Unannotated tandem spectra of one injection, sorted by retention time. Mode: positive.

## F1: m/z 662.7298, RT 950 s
218.102	5
336.163	56
337.162	11
354.187	5
449.266	23
450.166	5
495.266	5
549.255	100
550.283	42
551.269	26
552.279	6
607.303	34
608.246	10

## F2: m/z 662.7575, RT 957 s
218.074	7
336.138	57
337.170	16
354.160	9
449.254	27
450.201	9
549.265	100
550.248	32
551.247	26
552.276	6
607.312	28
608.252	9

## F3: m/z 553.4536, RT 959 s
229.063	10
256.123	7
270.312	12
271.185	7
283.214	16
311.270	12
313.170	31
327.153	24
328.180	5
397.241	26
398.260	10
406.359	14
465.351	5
509.237	6
511.292	11
512.224	7
524.410	7
533.421	9
534.304	7
535.417	12
536.446	9
551.410	100

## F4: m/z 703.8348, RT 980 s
263.091	10
285.192	5
353.113	5
391.252	4
419.161	57
420.151	12
421.187	8
569.313	100
570.337	30
672.919	4
682.117	6

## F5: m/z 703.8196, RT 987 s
257.028	8
263.021	8
306.147	7
351.116	6
356.302	8
359.654	8
391.241	7
419.133	99
420.079	8
527.137	8
569.287	100
570.383	49
620.318	8
651.335	9
659.170	6
661.208	9
678.709	6
684.535	8
685.995	13
691.179	15
701.444	87
701.822	41

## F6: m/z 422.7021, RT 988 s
134.115	50
148.100	14
296.225	13
322.268	8
323.229	5
336.232	100
337.234	50
338.244	7
350.306	10
351.310	8

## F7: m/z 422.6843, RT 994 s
134.134	30
148.142	12
296.168	6
322.231	11
336.266	100
337.264	42
338.218	4
350.299	13
351.262	6

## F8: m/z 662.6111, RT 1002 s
218.119	10
236.106	5
336.150	66
337.151	13
354.201	10
449.264	25
450.207	9
549.256	100
550.245	33
551.276	21
552.326	4
607.320	20
608.331	4

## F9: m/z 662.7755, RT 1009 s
218.108	10
336.143	63
337.181	13
354.164	4
449.226	23
450.227	13
549.278	100
550.229	29
551.278	18
552.277	6
607.272	17
608.339	5

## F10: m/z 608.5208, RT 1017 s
208.868	36
252.991	45
331.241	39
354.431	28
354.986	75
355.112	28
375.116	27
379.304	33
440.513	31
452.178	28
467.273	30
469.209	30
478.363	28
495.289	31
545.401	29
551.245	100
552.232	43
562.669	34
578.833	54
579.418	87
590.399	28
599.461	44

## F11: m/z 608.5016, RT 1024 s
268.926	17
284.976	12
310.285	12
313.189	20
335.108	12
341.289	13
345.273	17
355.008	100
441.699	11
496.265	19
551.168	26
551.375	16
552.361	14
561.330	17
580.275	19
581.363	12
590.298	15
590.527	18
591.289	24
592.517	27
599.461	11
606.410	46

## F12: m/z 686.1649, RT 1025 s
196.153	5
640.324	100
641.357	24
642.347	6
681.491	5
683.408	10
684.345	8

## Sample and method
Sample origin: Fungi
Instrument: amaZon X
Preparation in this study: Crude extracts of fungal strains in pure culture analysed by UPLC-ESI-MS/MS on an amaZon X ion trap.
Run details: material: crude extract of pure fungal culture; method: UPLC-ESI-MS/MS, amaZon X; setting: root endosphere isolate
Dataset: Metabolomics-based chemotaxonomy of root endophytic fungi - UPLC-ESI-MS/MS dataset
